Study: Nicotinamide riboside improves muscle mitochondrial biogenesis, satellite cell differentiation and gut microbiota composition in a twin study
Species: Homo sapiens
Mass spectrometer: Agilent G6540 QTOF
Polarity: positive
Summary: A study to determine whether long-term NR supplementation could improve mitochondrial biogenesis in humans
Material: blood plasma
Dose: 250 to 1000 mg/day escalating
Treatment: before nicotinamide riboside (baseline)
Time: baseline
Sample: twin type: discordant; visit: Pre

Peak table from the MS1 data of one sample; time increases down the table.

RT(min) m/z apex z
9.92 209.137 4.2e2 -
9.92 413.267 3.9e2 -
9.93 84.959 5.0e2 -
9.93 424.364 4.8e2 -
9.94 203.064 5.0e2 -
9.94 239.084 4.6e2 -
9.95 193.930 4.6e2 -
9.97 133.076 6.3e2 -
9.98 103.050 6.4e2 -
9.98 234.955 5.4e2 -
9.98 408.370 3.8e2 -
9.99 540.447 3.9e2 -
10.00 223.116 4.2e2 -
10.00 181.172 3.8e2 -
10.02 152.118 1.0e3 -
10.02 512.414 4.9e2 -
10.02 214.253 4.5e2 -
10.02 924.011 4.0e2 -
10.02 157.170 3.8e2 -
10.03 129.103 6.3e2 -
10.03 243.287 4.8e2 -
10.04 584.471 5.1e2 -
10.05 150.113 6.4e2 -
10.06 394.165 1.1e3 -
10.06 235.001 6.8e2 -
10.06 614.488 4.4e2 -
10.06 275.934 4.1e2 -
10.07 208.133 9.0e2 -
10.07 384.402 7.6e2 -
10.07 340.350 4.5e2 -
10.07 439.381 3.8e2 -
10.08 227.175 7.9e2 -
10.08 237.233 5.3e2 -
10.08 279.161 4.7e2 -
10.08 178.108 4.1e2 -
10.08 429.402 4.0e2 -
10.08 496.425 3.9e2 -
10.09 924.018 4.5e2 -
10.09 256.175 3.9e2 -
10.09 139.048 3.7e2 -
10.10 199.128 5.7e2 -
10.10 169.086 4.1e2 -
10.11 141.959 9.8e2 -
10.12 225.131 7.6e2 -
10.12 295.212 5.5e2 -
10.12 284.294 4.7e2 -
10.12 226.182 4.3e2 -
10.12 226.975 4.0e2 -
10.13 218.982 6.3e2 -
10.13 272.231 4.7e2 -
10.13 114.091 4.6e2 -
10.14 213.102 4.4e2 -
10.15 195.185 6.8e2 -
10.15 419.317 5.1e2 -
10.15 125.070 4.3e2 -
10.15 153.100 3.7e2 -
10.16 372.348 5.0e2 -
10.16 413.268 3.9e2 -
10.17 398.372 4.1e2 -
10.18 239.084 4.7e2 -
10.20 145.985 5.5e2 -
10.20 148.110 4.8e2 -
10.21 223.155 9.0e2 -
10.21 212.147 7.8e2 -
10.21 310.309 6.6e2 -
10.21 408.366 4.3e2 -
10.21 424.363 4.1e2 -
10.22 295.210 8.6e2 -
10.22 234.956 3.8e2 -
10.23 123.084 5.9e2 -
10.23 227.177 4.7e2 -
10.23 393.290 4.6e2 -
10.24 179.128 4.3e2 -
10.25 145.076 6.5e2 -
10.26 222.113 1.2e3 -
10.27 537.539 4.8e2 -
10.27 166.122 4.4e2 -
10.28 90.935 4.0e2 -
10.28 291.904 3.8e2 -
10.30 229.199 6.6e2 -
10.30 428.337 6.1e2 -
10.30 226.180 4.7e2 -
10.30 277.199 3.8e2 -
10.31 155.082 5.7e2 -
10.32 350.327 4.7e2 -
10.32 468.389 4.2e2 -
10.33 122.054 1.4e3 -
10.33 273.253 5.7e2 -
10.34 237.232 8.6e2 -
10.34 208.134 8.1e2 -
10.34 227.172 5.8e2 -
10.34 157.170 5.1e2 -
10.35 325.203 5.3e2 -
10.37 312.362 4.9e2 -
10.37 114.090 4.0e2 -
10.39 413.267 4.1e2 -
10.39 350.323 4.1e2 -
10.39 429.402 4.0e2 -
10.41 243.288 6.4e2 -
10.41 395.168 4.6e2 -
